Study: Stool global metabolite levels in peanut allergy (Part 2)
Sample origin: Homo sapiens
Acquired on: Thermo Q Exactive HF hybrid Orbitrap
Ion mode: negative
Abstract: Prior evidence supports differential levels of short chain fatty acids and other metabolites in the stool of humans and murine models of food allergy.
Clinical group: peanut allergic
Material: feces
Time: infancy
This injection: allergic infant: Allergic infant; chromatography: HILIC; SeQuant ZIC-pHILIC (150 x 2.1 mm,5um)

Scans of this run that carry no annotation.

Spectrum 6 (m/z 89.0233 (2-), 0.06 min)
moz = [89.0234,71.0128,87.0079]
y = [999,26,21]

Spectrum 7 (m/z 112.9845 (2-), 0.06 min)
moz = [68.9947,112.9848]
y = [999,88]

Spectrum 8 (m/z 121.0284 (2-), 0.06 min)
moz = [121.0287,93.0333,70.6979,133.1350,93.8544,81.7610,81.7302,89.5044,85.5915,89.6315,86.3619,108.0206,78.2500,81.7674,78.2154,135.2816,81.7559,89.6159,78.2106,65.2255,64.9841,85.3882]
y = [999,19,18,16,16,16,15,15,15,15,15,14,13,13,13,13,13,13,13,12,12,12]

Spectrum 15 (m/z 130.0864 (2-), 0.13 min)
moz = [130.0865,133.2494,86.3640,78.6600,78.6922,75.1690,94.3647,72.1435,82.2335,107.8792,115.2913]
y = [999,7,7,6,6,5,5,5,5,5,5]

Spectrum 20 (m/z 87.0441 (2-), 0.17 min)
moz = [87.0442,77.6529,58.9355,84.8698,84.8757,81.1413,77.6477,102.6748,84.8502,93.1260,77.9415,77.6152,88.8683,88.8468,77.6306,96.2234,81.1466,71.3141,84.8560,74.2243,71.4933,77.6586]
y = [999,28,23,22,22,22,20,19,19,19,19,19,18,18,16,16,16,16,15,15,15,15]

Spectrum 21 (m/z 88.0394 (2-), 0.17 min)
moz = [88.0395,84.6672,84.6618,77.4871,96.2250,80.9789,74.3407,84.7124,77.9401,107.8770,77.8310,80.9418,108.0184,77.6103,77.4289,86.3590,64.2728,61.3524,65.4662]
y = [999,18,17,17,14,14,14,13,13,13,13,13,12,12,11,11,11,11,11]

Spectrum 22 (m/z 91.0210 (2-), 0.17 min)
moz = [74.9898,93.0004,91.0212,59.0128,59.9662,75.9613]
y = [999,698,183,176,112,48]

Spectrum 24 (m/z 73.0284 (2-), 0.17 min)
moz = [73.0285,86.3647,64.4181,78.0751,85.3393,89.3585,74.8447,74.7856,78.1087,77.9462,70.6969,80.7616,89.4393,60.5383]
y = [999,10,9,8,8,8,8,7,7,7,7,7,7,6]

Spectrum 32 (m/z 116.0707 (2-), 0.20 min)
moz = [116.0708,78.2547,89.4721,78.2030,85.4550,107.8848,78.1793,78.1849,121.7963,133.2074,69.5390,85.5349,86.3687,81.6957,71.8047,58.9409,85.5409,85.3784,78.2497,107.7604,63.5901]
y = [999,34,32,32,31,30,30,29,29,28,27,27,27,27,27,27,25,25,25,24,22]

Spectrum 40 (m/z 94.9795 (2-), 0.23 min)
moz = [76.9690,94.9797]
y = [999,453]

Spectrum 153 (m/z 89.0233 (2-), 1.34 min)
moz = [89.0234,71.0127,107.8879,77.1620,80.7222,77.3188,97.0922,86.3730,59.0127,80.6285,84.3344,77.1171,74.1177,65.2988,73.9632,73.8314]
y = [999,25,19,15,15,14,14,14,13,13,13,12,12,12,12,11]

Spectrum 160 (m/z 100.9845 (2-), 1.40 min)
moz = [56.9947,60.9921,77.2015,70.8795,84.3809,73.9487,88.3552,73.9531,77.1969,54.1275,80.7146,80.6739,84.4502,77.9448,84.4294,80.6641,107.8790,80.7385,80.6432,80.6691,64.4166,70.8746]
y = [999,584,90,82,81,68,66,66,66,65,65,64,64,62,61,60,60,59,59,55,54,54]

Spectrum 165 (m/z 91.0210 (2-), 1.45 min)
moz = [74.9897,93.0004,91.0212,59.9663]
y = [999,727,193,113]

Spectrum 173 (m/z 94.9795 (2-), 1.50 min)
moz = [76.9690,94.9796]
y = [999,428]

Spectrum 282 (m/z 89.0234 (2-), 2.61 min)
moz = [89.0234,71.0128,77.9420,86.3609,96.7538,96.9338,84.0131,58.9340,73.6109,101.8404,70.5250,70.8006,76.8418,70.5499,92.1636,83.9805,73.7802,84.1929,96.2217,67.8220]
y = [999,28,22,18,17,17,16,16,16,16,15,15,15,15,15,14,14,14,14,14]

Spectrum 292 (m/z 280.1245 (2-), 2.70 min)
moz = [280.1250,96.9591,79.9566,463.2923]
y = [999,455,34,22]

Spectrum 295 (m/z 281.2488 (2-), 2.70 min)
moz = [281.2491,96.9592,98.9547,154.7823,79.9562,132.6999]
y = [999,76,12,6,5,5]

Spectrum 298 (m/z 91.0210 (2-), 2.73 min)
moz = [74.9897,93.0004,91.0210,59.9662,75.9612]
y = [999,721,188,108,44]

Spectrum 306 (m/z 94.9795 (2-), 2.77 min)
moz = [76.9690,94.9796]
y = [999,417]

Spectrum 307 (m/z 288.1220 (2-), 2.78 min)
moz = [288.1224,96.9591,79.9563,479.2837]
y = [999,413,32,23]

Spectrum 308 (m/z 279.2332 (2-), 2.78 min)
moz = [279.2333,96.9590,83.4647,79.9558,107.8869]
y = [999,38,6,6,6]

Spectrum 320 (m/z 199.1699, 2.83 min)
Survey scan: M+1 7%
moz = [199.1702]
y = [999]

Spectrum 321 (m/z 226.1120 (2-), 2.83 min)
moz = [226.1124,96.9591,355.2650,79.9563,311.1323]
y = [999,284,50,20,16]

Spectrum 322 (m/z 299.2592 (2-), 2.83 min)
moz = [299.2596,185.0066,98.0000,209.1181,96.9591,59.0124,79.9560,184.0146,89.0230]
y = [999,40,31,31,15,14,10,9,9]

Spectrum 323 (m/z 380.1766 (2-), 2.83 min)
moz = [209.1182,97.9999,59.0128,161.0450,215.0925,101.0234,179.0557,71.0128,89.0234,113.0235,221.0667,73.0284,119.0340,97.0285,389.1831,85.0285,143.0342,165.1281,551.2358,227.1290,83.0128]
y = [999,661,391,354,338,308,286,247,223,206,164,155,123,93,91,89,87,80,75,56,46]

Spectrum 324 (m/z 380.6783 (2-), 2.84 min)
moz = [209.1181,97.9999,59.0127,210.1218,161.0448,179.0558,101.0233,71.0127,89.0234,215.0921,113.0234,73.0285,215.5941,221.0665,119.0341,97.0281,99.0029,143.0339,389.1807,390.1842,85.0281,552.2367]
y = [999,806,483,465,406,377,336,326,294,236,230,221,213,169,128,105,94,91,91,90,89,82]

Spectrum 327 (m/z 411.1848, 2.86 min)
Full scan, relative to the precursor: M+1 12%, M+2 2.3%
moz = [411.1854,96.9591,79.9563]
y = [999,688,43]

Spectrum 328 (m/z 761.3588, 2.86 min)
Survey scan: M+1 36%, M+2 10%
moz = [551.2357,221.0667,59.0128,161.0450,101.0234,89.0234,71.0128,179.0556,73.0284,119.0341,113.0234,143.0341,761.3633,97.0284,341.1101,97.9997,85.0284]
y = [999,325,303,258,245,230,228,175,127,109,103,68,66,59,47,46,41]

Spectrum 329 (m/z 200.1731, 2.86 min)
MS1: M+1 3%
moz = [200.1736,77.9430,107.8788]
y = [999,5,5]

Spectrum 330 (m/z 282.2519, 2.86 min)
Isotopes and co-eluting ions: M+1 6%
moz = [282.2525,96.9588,132.8404,98.9551,154.9467,79.9561,183.0618,58.9384]
y = [999,22,8,8,8,7,6,6]
